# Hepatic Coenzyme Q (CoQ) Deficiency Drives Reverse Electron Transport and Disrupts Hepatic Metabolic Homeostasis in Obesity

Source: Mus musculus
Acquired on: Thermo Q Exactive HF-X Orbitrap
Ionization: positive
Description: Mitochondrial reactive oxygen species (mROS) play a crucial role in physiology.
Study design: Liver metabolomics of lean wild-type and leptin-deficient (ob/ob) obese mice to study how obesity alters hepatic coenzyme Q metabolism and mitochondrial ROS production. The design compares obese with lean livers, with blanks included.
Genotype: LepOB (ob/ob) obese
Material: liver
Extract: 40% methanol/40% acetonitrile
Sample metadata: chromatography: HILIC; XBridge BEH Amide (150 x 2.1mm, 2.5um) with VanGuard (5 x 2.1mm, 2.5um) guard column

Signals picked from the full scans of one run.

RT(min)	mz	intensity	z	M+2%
15.48	147.992	1.9e4	-	-
15.48	380.873	1.8e4	-	-
15.48	126.022	1.6e4	-	-
15.48	120.982	1.5e4	-	-
15.48	118.123	1.4e4	-	-
15.50	102.969	5.4e4	-	-
15.50	158.973	5.4e4	-	-
15.50	215.949	3.3e4	-	-
15.50	99.971	3.1e4	-	-
15.50	157.029	3.1e4	-	-
15.50	204.016	3.0e4	-	-
15.50	378.960	2.7e4	-	-
15.50	86.061	2.4e4	-	-
15.50	252.144	1.9e4	-	-
15.50	190.107	1.8e4	-	-
15.50	100.972	1.4e4	-	-
15.50	145.097	1.4e4	-	-
15.52	140.997	1.2e5	-	-
15.52	177.958	2.6e4	-	-
15.52	210.080	2.1e4	-	-
15.52	218.984	1.7e4	-	-
15.52	237.979	1.6e4	-	-
15.52	144.102	1.5e4	-	-
15.52	218.934	1.4e4	-	-
15.55	184.074	1.3e5	-	-
15.55	337.142	4.7e4	-	-
15.55	156.962	4.1e4	-	-
15.55	123.085	3.6e4	-	-
15.55	223.097	3.3e4	-	-
15.55	255.182	2.5e4	-	-
15.55	183.102	1.8e4	-	-
15.55	191.074	1.8e4	-	-
15.55	97.065	1.7e4	-	-
15.55	201.018	1.6e4	-	-
15.55	170.081	1.3e4	-	-
15.57	223.045	9.1e4	-	-
15.57	120.011	5.0e4	-	-
15.57	128.071	3.9e4	-	-
15.57	194.103	2.9e4	-	-
15.57	501.199	2.8e4	-	-
15.57	130.050	2.7e4	-	-
15.57	157.122	2.4e4	-	-
15.57	182.081	2.1e4	-	-
15.57	127.076	1.8e4	-	-
15.57	572.236	1.6e4	-	-
15.57	266.106	1.5e4	-	-
15.57	170.118	1.5e4	-	-
15.57	508.003	1.5e4	-	-
15.57	226.180	1.5e4	-	-
15.57	148.097	1.5e4	-	-
15.59	194.118	1.9e5	-	-
15.59	90.092	6.8e4	-	-
15.59	147.077	2.7e4	-	-
15.59	178.059	2.7e4	-	-
15.59	246.181	2.2e4	-	-
15.59	90.056	1.8e4	-	-
15.59	114.069	1.5e4	-	-
15.62	104.071	1.9e5	-	-
15.62	297.022	2.3e4	-	-
15.72	95.086	2.0e4	-	-
15.74	197.989	6.7e4	-	-
15.74	226.108	2.1e4	-	-
15.74	224.128	1.4e4	-	-
15.74	115.954	1.3e4	-	-
15.77	243.134	2.8e4	-	-
15.87	206.152	5.6e4	2	-
15.87	105.034	1.4e4	-	-
15.89	114.069	1.8e4	-	-
15.96	161.024	6.0e4	-	-
15.98	278.105	1.6e4	-	-
15.98	216.036	1.5e4	-	-
16.03	240.998	1.0e5	-	-
16.03	220.991	6.3e4	-	-
16.05	282.048	3.3e4	-	-
16.05	96.081	2.9e4	-	-
16.05	279.012	1.7e4	-	-
16.07	113.060	2.2e4	-	-
16.10	264.037	2.0e4	-	-
16.10	265.035	1.7e4	-	-
16.13	240.005	5.0e4	-	-
16.13	334.137	2.0e4	-	-
16.15	119.086	3.9e4	-	-
16.15	200.059	1.3e4	-	-
16.17	341.015	2.0e4	-	-
16.17	182.118	1.4e4	-	-
16.22	199.009	8.6e4	-	-
16.22	261.076	4.3e4	-	-
16.22	114.069	1.6e4	-	-
16.22	277.201	1.4e4	-	-
16.24	174.973	7.6e4	-	-
16.24	346.132	1.4e4	-	-
16.26	240.001	1.6e5	-	-
16.26	235.061	2.7e4	-	-
16.36	359.026	6.1e4	-	-
16.36	241.006	2.6e4	-	-
16.36	143.014	1.4e4	-	-
16.36	326.935	1.3e4	-	-
16.38	116.002	2.5e4	-	-
16.38	114.114	1.8e4	-	-
16.41	241.104	1.6e4	-	-
16.43	114.069	1.7e4	-	-
16.45	225.087	1.6e4	-	-
16.52	229.236	1.5e4	-	-
16.60	188.092	1.5e4	-	-
16.62	243.158	1.6e4	-	-
16.65	113.071	1.6e4	-	-
16.67	155.107	1.4e4	-	-
16.69	200.201	1.4e4	-	-
16.69	148.097	1.3e4	-	-
16.71	114.069	1.9e4	-	-
16.74	167.107	1.5e4	-	-
16.74	332.953	1.4e4	-	-
16.76	237.164	4.8e4	-	-
16.76	457.161	1.8e4	-	-
16.76	114.114	1.6e4	-	-
16.81	329.005	2.2e4	-	-
16.83	224.084	9.5e4	-	-
16.86	175.144	4.9e4	-	-
16.86	316.904	2.2e4	-	-
16.91	83.086	2.7e4	-	-
16.95	226.081	3.3e4	-	-
17.00	221.090	1.9e4	-	-
17.02	195.100	2.0e4	-	-
17.02	259.939	1.4e4	-	-
17.05	211.094	2.1e4	-	-
17.05	114.070	1.7e4	-	-
17.07	183.063	1.9e4	-	-
17.10	189.058	1.6e4	-	-
17.10	199.987	1.4e4	-	-
17.15	114.114	1.8e4	-	-
17.17	87.092	1.7e4	-	-
17.17	139.112	1.6e4	-	-
17.20	303.087	1.8e4	-	-
17.24	163.112	1.8e4	-	-
17.24	230.054	1.4e4	-	-
17.26	360.128	1.9e4	-	-
17.29	89.072	3.4e4	-	-
17.38	85.052	1.7e4	-	-
17.45	195.088	4.5e4	-	-
17.45	386.890	1.4e4	-	-
17.50	317.978	2.2e4	-	-
17.54	327.008	2.5e4	-	-
17.56	185.081	1.5e4	-	-
17.58	89.080	4.3e4	-	-
17.58	245.079	2.3e4	-	-
17.58	239.128	2.0e4	-	-
17.58	114.069	1.9e4	-	-
17.58	139.972	1.7e4	-	-
17.58	224.128	1.4e4	-	-
17.61	298.187	2.6e4	-	-
17.63	274.932	7.5e4	-	-
17.63	101.116	3.4e4	-	-
17.63	259.061	3.4e4	-	-
17.63	115.089	2.1e4	-	-
17.63	287.222	1.6e4	-	-
17.65	231.066	1.0e5	-	-
17.65	150.027	8.0e4	-	-
17.65	254.975	7.0e4	-	-
17.65	330.098	3.2e4	-	-
17.65	274.894	2.4e4	-	-
17.65	109.102	2.2e4	-	-
17.65	111.117	1.5e4	-	-
17.65	75.056	1.5e4	-	-
17.65	290.906	1.4e4	-	-
17.67	229.050	1.5e5	-	-
17.67	352.909	3.9e4	-	-
17.67	208.991	3.2e4	-	-
17.67	286.968	1.7e4	-	-
17.70	420.332	3.7e4	-	-
17.70	199.169	3.6e4	-	-
17.70	209.115	1.4e4	-	-
17.72	313.143	1.7e5	1	-
17.72	91.055	9.7e4	-	-
17.72	171.138	6.3e4	-	-
17.72	163.075	6.0e4	-	-
17.72	247.227	4.4e4	-	-
17.72	276.196	2.9e4	-	-
17.72	394.956	2.0e4	-	-
17.72	353.266	1.8e4	-	-
17.72	318.975	1.8e4	-	-
17.72	121.029	1.5e4	-	-
17.74	381.297	1.8e5	1	-
17.74	316.979	1.4e5	-	-
17.74	301.141	1.4e5	-	-
17.74	335.125	6.2e4	-	-
17.74	294.923	2.0e4	-	-
17.74	84.045	1.8e4	-	-
17.74	233.175	1.7e4	-	-
17.74	172.133	1.4e4	-	-
17.74	315.253	1.3e4	-	-
17.77	151.123	2.0e5	1	-
17.77	149.060	5.1e4	-	-
17.77	228.196	2.1e4	-	-
17.77	277.201	1.5e4	-	-
17.77	101.060	1.5e4	-	-
17.77	259.190	1.5e4	-	-
17.79	413.266	1.6e5	1	-
17.79	393.297	1.3e5	1	-
17.79	136.073	8.0e4	-	-
17.79	338.342	3.5e4	-	-
17.79	165.102	2.0e4	-	-
17.79	255.157	2.0e4	-	-
17.79	293.209	1.4e4	-	-
17.81	130.967	4.7e4	-	-
17.83	419.316	4.2e4	-	-
17.83	441.298	3.8e4	-	-
17.83	388.342	2.6e4	-	-
17.83	302.144	2.5e4	-	-
17.83	132.965	2.4e4	-	-
17.83	193.144	1.9e4	-	-
17.83	449.337	1.6e4	-	-
17.83	292.127	1.6e4	-	-
17.83	336.129	1.5e4	-	-
17.86	187.999	2.8e4	-	-
17.90	469.329	1.4e4	-	-
17.92	316.188	2.6e4	-	-
17.92	261.110	2.5e4	-	-
17.92	210.074	2.5e4	-	-
17.92	225.110	2.1e4	-	-
17.95	358.368	1.6e5	1	-
17.95	149.931	3.3e4	-	-
18.00	156.138	2.6e4	-	-
18.00	315.087	2.2e4	-	-
18.02	142.123	4.8e4	-	-
18.02	128.107	4.6e4	-	-
18.02	251.056	2.0e4	-	-
18.02	140.107	1.7e4	-	-
18.02	211.181	1.6e4	-	-
18.05	134.097	2.5e4	-	-
18.07	233.201	2.6e4	-	-
18.09	278.903	3.0e4	-	-
18.09	157.084	2.4e4	-	-
18.09	219.186	2.2e4	-	-
18.12	120.081	1.4e5	1	-
18.20	177.139	1.6e5	1	-
18.20	256.300	1.5e5	1	-
18.20	191.154	8.1e4	1	-
18.20	218.936	1.4e4	-	-
18.22	205.170	4.1e4	-	-
18.22	287.092	2.1e4	-	-
18.34	194.079	3.0e4	-	-
18.36	619.527	2.6e4	-	-
18.39	264.955	1.6e4	-	-
18.41	165.139	6.6e4	-	-
18.41	382.877	1.7e4	-	-
18.51	148.112	1.7e4	-	-
18.54	647.559	4.6e4	1	-
18.54	302.939	1.5e4	-	-
18.56	242.973	3.7e4	-	-
18.56	150.092	1.4e4	-	-
18.59	322.910	2.3e4	-	-
18.69	304.899	2.0e4	-	-
18.76	175.123	5.2e4	-	-
18.76	400.887	1.5e4	-	-
18.78	161.107	1.4e4	-	-
18.86	343.004	5.1e4	-	-
18.90	122.097	3.2e4	-	-
18.90	144.950	2.0e4	-	-
18.90	195.073	1.8e4	-	-
18.92	363.874	2.2e4	-	-
18.95	192.888	5.6e4	-	-
18.95	345.002	4.4e4	-	-
18.95	316.212	1.7e4	-	-
18.95	145.015	1.5e4	-	-
18.97	242.054	4.3e4	-	-
18.97	328.988	2.3e4	-	-
18.99	265.116	4.4e4	-	-
18.99	148.095	1.7e4	-	-
18.99	367.870	1.6e4	-	-
18.99	122.970	1.6e4	-	-
19.02	240.056	9.1e4	-	-
19.02	278.938	6.8e4	-	-
19.02	194.886	5.1e4	-	-
19.02	293.102	1.5e4	-	-
19.02	239.216	1.5e4	-	-
19.02	328.842	1.4e4	-	-
19.05	324.846	1.6e5	1	46
19.05	210.899	1.4e5	-	-
19.05	322.847	1.2e5	-	-
19.05	162.993	5.6e4	-	-
19.05	129.052	4.4e4	-	-
19.05	214.895	2.6e4	-	-
19.05	104.959	2.0e4	-	-
19.05	195.172	1.7e4	-	-
19.07	180.175	1.4e4	-	-
19.09	365.872	2.7e4	-	-
19.09	164.991	2.4e4	-	-
19.11	212.897	1.2e5	-	-
19.11	241.156	2.1e4	-	-
19.11	356.818	2.0e4	-	-
19.14	227.035	7.7e4	1	49
19.14	265.887	4.2e4	-	-
19.14	204.058	3.4e4	-	-
19.14	220.895	2.6e4	-	-
19.14	277.943	2.6e4	-	-
19.14	330.986	2.2e4	-	-
19.14	236.910	1.5e4	-	-
19.16	236.916	5.6e4	-	-
19.16	240.181	3.5e4	-	-
19.16	706.586	2.6e4	-	-
19.16	222.893	2.6e4	-	-
19.16	171.993	1.9e4	-	-
19.21	150.128	1.7e4	-	-
19.21	157.170	1.6e4	-	-
19.24	705.583	5.0e4	-	-
19.24	267.885	3.4e4	-	-
19.24	295.098	2.5e4	-	-
19.24	413.778	1.8e4	-	-
19.31	152.949	6.7e4	-	-
19.34	700.627	5.3e4	-	-
19.34	144.951	1.6e4	-	-
19.36	111.922	1.5e4	-	-
19.39	195.173	1.6e4	-	-
19.39	145.014	1.5e4	-	-
19.43	195.073	1.7e4	-	-
19.46	239.082	1.6e4	-	-
19.51	149.931	3.7e4	-	-
19.51	154.947	3.2e4	-	-
19.51	294.228	1.4e4	-	-
19.53	147.931	3.4e4	-	-
19.53	236.864	1.4e4	-	-
19.58	168.946	4.4e4	-	-
19.71	701.631	2.6e4	-	-
19.89	241.032	1.7e4	-	-
19.91	218.016	1.4e4	-	-
19.91	167.154	1.4e4	-	-
19.94	239.997	2.0e4	-	-
19.94	238.964	1.6e4	-	-
19.99	258.180	1.4e4	-	-
20.01	181.033	5.4e4	-	-
20.01	195.174	1.4e4	-	-
20.18	192.138	2.8e4	-	-
20.18	216.982	1.5e4	-	-
20.24	741.654	3.8e4	-	-
20.24	274.910	1.6e4	-	-
20.26	196.181	5.8e4	1	-
20.31	139.123	5.9e4	-	-
20.34	220.888	1.4e4	-	-
20.36	157.134	2.3e4	-	-
20.41	135.092	1.5e4	-	-
20.66	101.108	2.3e4	-	-
20.74	204.058	5.0e4	-	-
20.74	125.108	3.4e4	-	-
20.74	742.657	2.2e4	-	-
20.74	206.055	1.5e4	-	-
20.86	116.107	2.8e4	-	-
20.86	308.886	1.7e4	-	-
20.89	139.972	1.4e4	-	-
20.91	158.154	6.0e4	-	-
20.96	143.118	1.8e4	-	-
21.22	338.911	1.5e4	-	-
21.39	102.128	1.9e5	1	-
21.46	170.129	5.9e4	-	-
21.46	140.033	2.0e4	-	-
21.51	88.113	1.5e4	-	-
21.56	139.972	2.8e4	-	-
21.61	271.098	1.5e4	-	-
21.64	140.032	2.9e4	-	-
21.64	276.934	1.7e4	-	-
21.66	198.055	3.4e4	-	-
21.66	239.032	1.8e4	-	-
21.68	341.228	1.4e5	1	-
21.68	203.035	6.1e4	-	-
21.68	305.943	5.7e4	-	-
21.68	356.901	2.4e4	-	-
21.68	175.039	2.2e4	-	-
21.68	117.114	2.0e4	-	-
21.71	271.964	7.8e4	-	-
21.71	120.982	6.7e4	-	-
21.71	303.945	5.4e4	-	-
21.71	180.033	3.8e4	-	-
21.71	385.254	3.6e4	-	-
21.71	358.899	3.1e4	-	-
21.71	122.980	2.9e4	-	-
21.71	205.034	2.9e4	-	-
21.71	307.940	2.1e4	-	-
21.71	278.932	2.0e4	-	-
21.71	394.875	1.8e4	-	-
21.71	209.915	1.5e4	-	-
21.76	157.029	5.3e4	-	-
21.76	211.913	1.4e4	-	-
21.82	139.972	3.0e4	-	-
21.85	330.933	1.4e4	-	-
